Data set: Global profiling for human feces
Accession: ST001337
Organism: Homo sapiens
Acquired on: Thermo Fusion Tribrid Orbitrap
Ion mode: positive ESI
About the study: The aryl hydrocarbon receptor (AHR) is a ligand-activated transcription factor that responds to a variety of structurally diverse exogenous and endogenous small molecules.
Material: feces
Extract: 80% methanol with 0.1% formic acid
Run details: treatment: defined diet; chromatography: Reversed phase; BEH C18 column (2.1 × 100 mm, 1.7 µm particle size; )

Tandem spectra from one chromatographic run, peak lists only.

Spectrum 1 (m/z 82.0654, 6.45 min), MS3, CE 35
strong (>30%): 54.4819 55.0547 71.3412

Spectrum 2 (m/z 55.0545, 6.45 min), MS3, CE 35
strong (>30%): 50.0375 50.0871

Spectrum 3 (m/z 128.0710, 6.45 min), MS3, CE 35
strong (>30%): 52.6805 54.9930 55.8586 57.1441 60.7835 62.7340 68.9848 72.1140 72.9857 73.8980 74.1449 74.9459 75.6284 80.9017 86.3155 86.6710 88.4636 92.3588 98.8581 108.2535 108.4775 116.1256 118.6953 122.4163

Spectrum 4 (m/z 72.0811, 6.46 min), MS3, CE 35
strong (>30%): 72.0810
medium (5-30%): 54.1181 55.0547 56.0495 57.0578 67.5929 70.0655

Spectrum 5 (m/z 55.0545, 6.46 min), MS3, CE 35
strong (>30%): 50.0746 50.1654 50.2885 50.5191 52.7038

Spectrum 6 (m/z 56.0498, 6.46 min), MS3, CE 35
strong (>30%): 50.7116 51.0129 52.0371 53.3053 54.1630

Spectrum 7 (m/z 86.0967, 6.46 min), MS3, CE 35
strong (>30%): 50.9589 69.9902 78.1722

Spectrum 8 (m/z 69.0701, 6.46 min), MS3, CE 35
strong (>30%): 58.9623

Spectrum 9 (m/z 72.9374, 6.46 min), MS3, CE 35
strong (>30%): 55.9349 72.9376
medium (5-30%): 53.2685

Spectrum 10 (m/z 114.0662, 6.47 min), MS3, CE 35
strong (>30%): 88.2234 92.1155 93.5840

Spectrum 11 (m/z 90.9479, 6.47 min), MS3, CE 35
strong (>30%): 53.6841 54.5086 54.9882

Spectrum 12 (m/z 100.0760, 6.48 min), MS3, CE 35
strong (>30%): 56.0499 100.0760

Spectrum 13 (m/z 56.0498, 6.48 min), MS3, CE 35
strong (>30%): 54.8028 56.0497

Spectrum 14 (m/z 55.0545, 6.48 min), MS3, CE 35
strong (>30%): 50.8544 52.9250 53.3680

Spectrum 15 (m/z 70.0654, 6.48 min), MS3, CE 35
strong (>30%): 70.0655
medium (5-30%): 51.7389 52.1488 58.0533 62.3521 63.0602 66.3890 66.4188
weak (<5%): 53.8339 55.8041 57.0952 59.4667

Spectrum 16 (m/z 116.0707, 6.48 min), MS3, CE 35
strong (>30%): 54.7362 55.8796 60.6166 60.6537 64.3084 64.8104 67.2527 68.0102 73.0933 73.5685 80.7561 83.0445 83.2780 85.0688 85.9944 86.8474 87.2751 92.8278 96.2156 101.8858 105.9933

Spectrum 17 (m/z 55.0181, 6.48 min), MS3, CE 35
strong (>30%): 52.8085

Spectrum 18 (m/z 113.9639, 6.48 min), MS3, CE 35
strong (>30%): 72.9373
medium (5-30%): 53.6168 64.0041

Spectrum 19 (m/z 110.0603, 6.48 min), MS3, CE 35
strong (>30%): 110.0603
medium (5-30%): 50.8779 50.9925 54.2939 54.3783 55.8261 57.4142 60.6390 64.9266 65.1978 66.0264 69.0580 69.7126 77.0053 77.6884 85.3790 87.8575 90.0588 92.0236 97.1806 105.7218

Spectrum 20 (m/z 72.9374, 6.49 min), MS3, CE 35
strong (>30%): 55.9346 72.9376

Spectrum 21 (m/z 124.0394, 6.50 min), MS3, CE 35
strong (>30%): 80.0496 124.0395
medium (5-30%): 59.3236 78.0343 96.0443 119.9310
weak (<5%): 85.9529

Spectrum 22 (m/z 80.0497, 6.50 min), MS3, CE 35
strong (>30%): 80.0497
medium (5-30%): 53.0388
weak (<5%): 78.0345

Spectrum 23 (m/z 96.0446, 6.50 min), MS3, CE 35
strong (>30%): 96.0447
medium (5-30%): 68.0499 78.0342 88.2983

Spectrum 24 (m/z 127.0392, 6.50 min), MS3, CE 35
strong (>30%): 127.0391
medium (5-30%): 53.0390 109.0288
weak (<5%): 50.0511 86.0456 103.8090

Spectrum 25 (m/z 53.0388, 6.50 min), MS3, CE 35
strong (>30%): 51.0233 53.0388

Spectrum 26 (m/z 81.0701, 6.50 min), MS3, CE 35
strong (>30%): 53.0391 79.0545 81.0702

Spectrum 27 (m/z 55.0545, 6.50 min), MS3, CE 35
strong (>30%): 50.8710 51.7861 51.7958 51.9987 53.4256

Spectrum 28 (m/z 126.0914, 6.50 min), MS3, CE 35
strong (>30%): 55.0545
weak (<5%): 79.0545 82.7027 83.0862

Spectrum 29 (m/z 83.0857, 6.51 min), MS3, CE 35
strong (>30%): 55.0545
medium (5-30%): 59.5169

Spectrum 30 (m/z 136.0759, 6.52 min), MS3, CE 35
strong (>30%): 77.0387 91.0545 95.0493 136.0756
medium (5-30%): 51.0234 65.0391 67.0546 81.0696 93.0577 93.0703 105.0448 108.0451 108.0811
weak (<5%): 53.0386 70.0296 79.0558 80.0498 126.0553

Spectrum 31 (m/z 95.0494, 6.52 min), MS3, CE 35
strong (>30%): 77.0388 95.0493
medium (5-30%): 51.0233
weak (<5%): 68.7204

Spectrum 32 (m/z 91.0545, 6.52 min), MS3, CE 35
strong (>30%): 65.0388 91.0545
weak (<5%): 59.2074 63.0234

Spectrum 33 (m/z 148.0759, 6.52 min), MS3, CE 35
strong (>30%): 106.0651 130.0654 148.0757
medium (5-30%): 55.0182 94.0654 103.0541 106.0497 112.7796 120.0817

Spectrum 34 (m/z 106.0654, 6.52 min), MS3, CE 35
strong (>30%): 106.0653
medium (5-30%): 77.0388 79.0544
weak (<5%): 54.7200 55.1706 78.0343 95.0495 96.0455

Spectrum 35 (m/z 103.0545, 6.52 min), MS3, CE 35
strong (>30%): 77.0388 103.0543
medium (5-30%): 51.0233 95.0495

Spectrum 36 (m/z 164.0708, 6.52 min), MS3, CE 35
strong (>30%): 136.0756
medium (5-30%): 77.0390 91.0545 93.0708 95.0490 108.0812

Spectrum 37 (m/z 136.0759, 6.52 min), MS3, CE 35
strong (>30%): 77.0388 91.0546 93.0704 95.0493 136.0760
medium (5-30%): 57.0630 64.9339 73.7319

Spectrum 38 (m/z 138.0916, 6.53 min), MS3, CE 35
strong (>30%): 123.0680 138.0914
medium (5-30%): 94.0652 95.0736

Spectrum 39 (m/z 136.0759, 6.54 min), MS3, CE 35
strong (>30%): 77.0388 91.0543 95.0493 136.0759
medium (5-30%): 65.0388 67.0549 78.0471 80.0495 81.0699 93.0575 93.0704 105.0447 108.0455 108.0812
weak (<5%): 51.0233 53.0388 59.1024 63.8900 65.2598

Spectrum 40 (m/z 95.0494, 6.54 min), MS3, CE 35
strong (>30%): 77.0393 95.0496
medium (5-30%): 69.0096

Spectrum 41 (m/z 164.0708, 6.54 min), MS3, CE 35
strong (>30%): 54.4414 61.1192 108.2772 136.0757 148.1841

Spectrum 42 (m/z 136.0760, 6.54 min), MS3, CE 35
strong (>30%): 53.8741 72.8149 77.0396 81.1794 83.7761 91.0542 123.9584

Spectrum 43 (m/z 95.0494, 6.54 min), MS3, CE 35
strong (>30%): 77.0387 95.0499
medium (5-30%): 50.7571 54.3062 79.6883 92.1044

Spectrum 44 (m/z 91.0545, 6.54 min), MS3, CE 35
strong (>30%): 65.0384 91.0544
medium (5-30%): 66.2485

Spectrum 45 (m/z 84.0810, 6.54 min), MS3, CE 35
strong (>30%): 56.0497 84.0810
medium (5-30%): 55.0548 82.0657
weak (<5%): 52.2134 54.7228 63.5685 66.5295 69.0172

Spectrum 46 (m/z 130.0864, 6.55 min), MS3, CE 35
strong (>30%): 67.0119 69.6006 96.2158

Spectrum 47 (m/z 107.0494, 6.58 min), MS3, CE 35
strong (>30%): 77.0388 79.0545 95.0493 107.0492
medium (5-30%): 51.0233 55.0181 105.0451
weak (<5%): 53.0390 81.0335

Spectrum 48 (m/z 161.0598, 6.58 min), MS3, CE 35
strong (>30%): 161.0600
medium (5-30%): 79.0546 105.0700 133.0646 148.1826
weak (<5%): 64.4822 138.9587

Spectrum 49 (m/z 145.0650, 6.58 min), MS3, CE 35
strong (>30%): 91.0542 105.0335 115.0539 117.0702 145.0656
medium (5-30%): 55.5461 77.0391 79.8960 95.0497 109.4801 127.0555

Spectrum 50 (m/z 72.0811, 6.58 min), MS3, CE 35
strong (>30%): 57.0576 72.0810
medium (5-30%): 50.8311 51.8709 55.0547 56.0497 70.0656

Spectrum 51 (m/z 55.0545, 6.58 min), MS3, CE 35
strong (>30%): 50.5588 52.2870
